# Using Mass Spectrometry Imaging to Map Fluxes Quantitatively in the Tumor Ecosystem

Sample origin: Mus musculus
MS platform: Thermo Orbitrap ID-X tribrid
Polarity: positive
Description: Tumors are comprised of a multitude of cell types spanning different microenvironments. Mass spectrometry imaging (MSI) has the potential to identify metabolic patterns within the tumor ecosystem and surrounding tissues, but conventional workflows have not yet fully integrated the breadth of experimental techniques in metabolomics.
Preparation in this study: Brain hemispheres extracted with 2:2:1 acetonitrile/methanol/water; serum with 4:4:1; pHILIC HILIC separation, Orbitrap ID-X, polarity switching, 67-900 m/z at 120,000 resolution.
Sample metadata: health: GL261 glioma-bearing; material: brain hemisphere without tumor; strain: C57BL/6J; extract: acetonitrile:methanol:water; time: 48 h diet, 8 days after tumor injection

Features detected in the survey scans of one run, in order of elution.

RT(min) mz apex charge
5.64 170.117 5.4e3 -
5.64 125.107 5.1e3 -
5.64 452.998 4.8e3 -
5.64 130.966 4.7e3 -
5.64 143.081 4.3e3 -
5.64 231.097 4.2e3 -
5.64 205.068 4.1e3 -
5.64 427.378 4.0e3 -
5.64 156.077 4.0e3 -
5.64 70.065 3.6e3 -
5.64 365.207 3.5e3 -
5.64 290.269 2.7e3 -
5.67 175.108 4.4e4 -
5.67 277.089 2.2e4 -
5.67 221.003 1.8e4 -
5.67 194.104 1.5e4 -
5.67 193.100 1.4e4 -
5.67 246.145 1.1e4 -
5.67 89.060 9.2e3 -
5.67 292.141 8.6e3 -
5.67 296.155 8.3e3 -
5.67 229.118 8.2e3 -
5.67 88.076 7.7e3 -
5.67 241.154 6.7e3 -
5.67 130.086 5.9e3 -
5.67 191.094 4.8e3 -
5.67 133.061 4.7e3 -
5.67 236.977 4.3e3 -
5.67 113.071 4.2e3 -
5.67 112.075 4.1e3 -
5.67 176.127 3.7e3 -
5.67 215.094 2.9e3 -
5.67 190.067 2.8e3 -
5.67 313.175 2.6e3 -
5.70 91.028 2.8e4 -
5.70 265.085 2.0e4 1
5.70 295.151 1.7e4 -
5.70 267.092 1.6e4 -
5.70 294.148 1.5e4 -
5.70 293.145 1.3e4 -
5.70 268.095 8.4e3 -
5.70 290.134 6.3e3 -
5.70 170.092 3.8e3 -
5.70 365.174 3.6e3 -
5.70 291.138 3.4e3 -
5.70 131.162 3.1e3 -
5.74 180.066 1.4e4 -
5.74 198.076 1.1e4 -
5.74 117.066 7.8e3 -
5.74 189.123 7.2e3 -
5.74 105.954 6.9e3 -
5.74 423.183 3.8e3 -
5.74 114.055 3.3e3 -
5.74 573.912 3.0e3 -
5.74 134.045 2.9e3 -
5.77 105.045 3.5e4 -
5.77 81.044 2.8e4 -
5.77 259.045 1.7e4 -
5.77 158.154 1.6e4 -
5.77 203.085 1.4e4 -
5.77 106.053 9.3e3 -
5.77 579.111 7.1e3 -
5.77 93.045 7.1e3 -
5.77 74.096 6.8e3 -
5.77 574.095 6.5e3 -
5.77 547.915 5.9e3 -
5.77 391.961 5.7e3 -
5.77 451.927 5.1e3 -
5.77 281.027 4.3e3 -
5.77 170.117 4.2e3 -
5.77 468.941 4.2e3 -
5.77 315.114 3.6e3 -
5.77 354.907 3.0e3 -
5.77 378.905 2.9e3 -
5.77 256.092 2.8e3 -
5.80 176.128 2.5e4 -
5.80 176.971 1.5e4 -
5.80 247.129 1.5e4 -
5.80 469.938 1.5e4 1
5.80 370.129 1.4e4 -
5.80 83.060 9.3e3 -
5.80 369.126 9.0e3 -
5.80 368.123 7.2e3 -
5.80 117.066 7.2e3 -
5.80 371.133 6.5e3 -
5.80 99.055 6.0e3 -
5.80 552.871 5.2e3 -
5.80 382.877 4.9e3 -
5.80 367.119 3.9e3 -
5.80 202.228 3.8e3 -
5.80 372.136 3.8e3 -
5.80 396.916 3.2e3 -
5.83 271.101 3.6e4 -
5.83 116.143 2.4e4 -
5.83 168.076 1.6e4 -
5.83 213.073 1.5e4 -
5.83 114.091 1.3e4 -
5.83 269.094 8.4e3 -
5.83 365.112 8.3e3 -
5.83 270.097 7.7e3 -
5.83 111.055 7.5e3 -
5.83 474.893 7.4e3 -
5.83 268.090 7.4e3 -
5.83 183.026 7.2e3 -
5.83 133.063 7.1e3 -
5.83 189.087 5.4e3 -
5.83 309.094 5.2e3 -
5.83 172.206 4.9e3 -
5.83 373.950 4.5e3 -
5.83 160.097 4.5e3 -
5.83 267.087 3.8e3 -
5.83 265.081 3.6e3 -
5.83 124.039 3.5e3 -
5.83 276.930 3.5e3 -
5.83 116.037 3.3e3 -
5.83 330.073 3.2e3 -
5.83 131.081 2.9e3 -
5.83 217.107 2.5e3 -
5.86 390.146 4.3e4 1
5.86 80.049 3.5e4 -
5.86 104.037 3.4e4 -
5.86 95.060 1.5e4 -
5.86 392.152 1.3e4 -
5.86 388.139 1.2e4 -
5.86 121.086 1.2e4 -
5.86 193.120 1.1e4 -
5.86 192.116 9.5e3 -
5.86 131.118 8.1e3 -
5.86 191.113 7.7e3 -
5.86 274.187 5.5e3 -
5.86 118.123 4.6e3 -
5.86 248.035 4.3e3 -
5.86 96.044 4.3e3 -
5.86 266.084 4.3e3 -
5.86 222.149 3.8e3 -
5.90 237.127 5.8e4 -
5.90 236.123 5.2e4 -
5.90 126.066 1.6e4 -
5.90 389.142 1.1e4 -
5.90 290.080 9.1e3 -
5.90 171.149 5.6e3 -
5.90 400.244 4.2e3 -
5.93 123.055 4.0e4 -
5.93 134.080 1.4e4 -
5.93 144.065 1.1e4 -
5.93 87.044 6.9e3 -
5.93 596.217 6.6e3 -
5.93 107.060 5.0e3 -
5.96 523.048 2.5e4 -
5.96 252.144 2.2e4 -
5.96 170.058 2.2e4 -
5.96 84.044 1.3e4 -
5.99 431.065 5.0e4 -
5.99 194.084 4.5e4 -
5.99 495.110 3.7e4 -
5.99 245.080 2.9e4 -
5.99 90.091 1.8e4 -
5.99 760.585 1.8e4 -
5.99 113.000 1.7e4 -
5.99 430.061 1.2e4 -
5.99 88.076 7.4e3 -
6.02 174.087 4.6e4 -
6.02 562.168 3.3e4 -
6.02 563.172 3.3e4 -
6.02 478.102 2.8e4 -
6.02 695.134 2.3e4 -
6.02 349.062 2.3e4 -
6.02 637.136 2.3e4 -
6.02 620.124 2.0e4 -
6.05 751.095 7.3e4 -
6.05 473.085 6.5e4 -
6.05 628.076 6.5e4 -
6.05 108.010 5.3e4 -
6.05 728.131 4.6e4 -
6.05 603.117 4.1e4 -
6.05 352.077 3.9e4 -
6.05 87.017 2.3e4 -
6.08 848.128 5.3e4 -
6.08 365.094 4.9e4 -
6.08 361.087 4.3e4 -
6.08 262.117 4.1e4 -
6.08 876.111 3.6e4 -
6.08 241.129 3.6e4 -
6.08 127.019 3.4e4 -
6.08 98.984 2.3e4 -
6.08 130.159 2.2e4 -
6.11 127.019 5.5e4 -
6.14 284.107 4.4e4 -
6.14 132.102 1.5e4 -
6.19 179.048 7.3e4 -
6.19 115.050 7.2e4 -
6.19 132.064 6.7e4 -
6.19 93.040 2.8e4 -
6.19 138.091 2.6e4 -
6.22 132.113 5.9e4 -
6.22 132.040 5.8e4 -
6.22 132.061 5.1e4 -
6.22 132.095 3.9e4 -
6.22 131.623 3.0e4 -
6.25 444.177 6.8e4 -
6.25 154.059 5.2e4 -
6.25 132.532 4.5e4 -
6.25 314.100 4.0e4 -
6.25 230.096 3.9e4 -
6.28 132.099 3.8e4 -
6.28 105.045 3.4e4 -
6.28 132.030 3.2e4 -
6.31 132.084 6.7e4 -
6.31 672.143 5.9e4 -
6.31 132.090 5.6e4 -
6.31 103.058 2.4e4 -
6.34 85.047 7.7e4 -
6.34 132.066 7.4e4 -
6.34 668.130 7.3e4 -
6.34 667.127 6.8e4 -
6.34 673.146 6.4e4 -
6.34 132.092 4.9e4 -
6.34 343.165 3.6e4 -
6.34 87.074 2.3e4 -
6.37 123.055 5.9e4 -
6.37 84.044 2.6e4 -
6.39 106.067 6.8e4 -
6.39 131.073 5.8e4 -
6.39 217.129 5.1e4 -
6.39 103.058 4.4e4 -
6.39 335.090 4.2e4 -
6.39 81.048 1.8e4 -
6.42 219.136 6.1e4 -
6.42 334.086 3.1e4 -
6.42 104.037 2.5e4 -
6.42 104.080 2.4e4 -
6.42 102.055 2.3e4 -
6.42 202.180 2.2e4 -
6.45 146.980 3.8e4 -
6.45 298.162 3.4e4 -
6.45 171.065 3.3e4 -
6.45 194.084 2.6e4 -
6.45 101.071 2.5e4 -
6.48 174.075 7.2e4 -
6.48 146.092 7.2e4 -
6.48 185.075 5.1e4 -
6.48 82.052 4.0e4 -
6.48 300.169 3.7e4 -
6.48 102.074 3.0e4 -
6.51 173.072 6.5e4 -
6.51 136.051 5.7e4 -
6.51 301.173 5.2e4 -
6.51 172.068 4.9e4 -
6.51 150.106 4.8e4 -
6.51 134.044 4.6e4 -
6.51 299.166 4.1e4 -
6.51 149.103 4.1e4 -
6.51 81.048 4.0e4 -
6.51 153.090 3.2e4 -
6.51 302.176 3.1e4 -
6.51 90.045 1.6e4 -
6.51 88.039 1.6e4 -
6.51 103.131 1.5e4 -
6.54 72.043 5.4e4 -
6.54 86.060 3.5e4 -
6.54 425.044 2.6e4 -
6.57 162.076 7.2e4 -
6.57 162.058 6.4e4 -
6.57 158.045 5.9e4 -
6.57 88.039 4.5e4 -
6.57 179.065 3.7e4 -
6.57 80.049 2.8e4 -
6.57 133.074 2.8e4 -
6.57 136.071 2.1e4 -
6.57 284.032 1.6e4 -
6.60 72.063 7.3e4 -
6.60 135.048 5.6e4 -
6.60 120.048 4.5e4 -
6.60 89.043 4.0e4 -
6.60 70.037 3.7e4 -
6.60 119.044 2.9e4 -
6.60 144.066 2.8e4 -
6.60 367.150 2.7e4 -
6.60 427.106 2.7e4 -
6.60 161.055 2.7e4 -
6.60 178.062 2.2e4 -
6.60 118.041 2.1e4 -
6.60 116.034 1.3e4 -
6.60 222.029 1.1e4 -
6.60 123.100 1.1e4 -
6.62 104.070 6.6e4 -
6.62 76.030 4.3e4 -
6.62 83.060 3.1e4 -
6.62 275.053 1.9e4 -
6.62 71.040 1.6e4 -
6.62 74.024 1.1e4 -
6.62 69.033 1.0e4 -
6.65 82.052 5.2e4 -
6.65 203.085 1.6e4 -
6.68 171.113 5.2e4 -
6.68 71.060 3.8e4 -
6.68 81.048 3.0e4 -
6.68 130.159 2.9e4 -
6.68 86.096 2.8e4 -
6.68 108.088 2.4e4 -
6.68 82.056 1.8e4 -
6.68 109.081 1.7e4 -
6.68 69.053 7.8e3 -
6.68 118.065 6.6e3 -
6.71 146.980 4.5e4 -
6.71 88.112 4.2e4 -
6.71 194.084 3.9e4 -
6.71 105.045 3.0e4 -
6.71 127.073 2.9e4 -
6.71 202.050 2.1e4 -
6.71 198.037 1.2e4 -
6.71 203.054 1.1e4 -
6.71 89.060 7.8e3 -
6.74 768.122 5.8e4 -
6.74 107.053 3.1e4 -
6.74 198.013 2.7e4 -
6.74 173.021 2.7e4 -
6.74 773.139 2.4e4 -
6.74 80.049 2.2e4 -
6.74 108.056 2.1e4 -
6.74 254.008 1.4e4 -
6.74 145.133 1.0e4 -
6.74 168.044 1.0e4 -
6.74 387.124 9.8e3 -
6.74 106.086 8.1e3 -
6.77 118.060 2.9e4 -
6.77 262.046 2.4e4 -
6.77 388.128 1.5e4 -
6.77 254.019 7.2e3 -
6.77 386.121 6.9e3 -
6.80 108.057 7.0e4 -
6.80 106.049 7.0e4 -
6.80 90.055 6.0e4 -
6.80 153.077 4.2e4 -
6.80 91.049 3.7e4 -
6.80 151.071 3.3e4 -
6.80 109.059 3.2e4 -
6.80 156.076 2.8e4 -
6.80 87.054 2.8e4 -
6.80 110.071 2.8e4 -
6.80 86.096 2.6e4 -
6.80 89.043 1.8e4 -
6.80 90.091 1.7e4 -
6.80 249.063 1.6e4 -
6.80 76.039 1.3e4 -
6.80 261.058 1.3e4 -
6.80 259.113 1.0e4 -
6.80 203.114 9.0e3 -
6.80 129.066 7.1e3 -
6.80 85.067 6.7e3 -
6.83 238.045 7.5e4 1
6.83 119.064 7.0e4 1
6.83 88.039 5.1e4 -
6.83 325.043 4.0e4 -
6.83 88.058 4.0e4 -
6.83 431.119 3.5e4 -
6.83 201.063 3.4e4 -
6.83 434.129 3.3e4 -
6.83 136.062 3.3e4 -
6.83 125.000 2.9e4 -
6.83 231.098 2.8e4 -
6.83 130.050 2.4e4 -
6.83 399.129 2.3e4 -
6.83 340.028 2.0e4 -
6.83 226.159 1.8e4 -
6.83 176.971 1.4e4 -
6.83 395.161 1.1e4 -
6.83 193.178 1.1e4 -
6.83 402.139 9.3e3 -
6.83 332.066 8.8e3 -
6.83 423.075 8.4e3 -
6.83 131.118 7.8e3 -
6.83 421.111 7.6e3 -
6.83 393.329 5.4e3 -
6.83 105.084 5.0e3 -
6.86 284.146 7.7e4 -
6.86 283.142 6.5e4 -
6.86 281.136 5.6e4 -
6.86 285.149 5.4e4 -
6.86 282.139 4.7e4 -
6.86 194.085 4.6e4 -
6.86 286.152 3.1e4 -
6.86 280.132 3.0e4 -
6.86 83.060 2.8e4 -
6.86 241.055 2.8e4 -
6.86 271.104 2.0e4 -
6.86 93.040 1.9e4 -
6.86 176.961 1.9e4 -
6.86 138.091 1.7e4 -
6.86 181.108 1.7e4 -
6.86 95.060 1.3e4 -
6.86 114.091 1.2e4 -
6.86 170.092 1.1e4 -
6.86 427.150 1.0e4 -
6.86 102.045 8.5e3 -
6.86 221.065 8.5e3 -
6.86 731.606 7.9e3 -
6.86 260.027 7.3e3 -
6.86 99.055 6.1e3 -
6.86 250.051 5.0e3 -
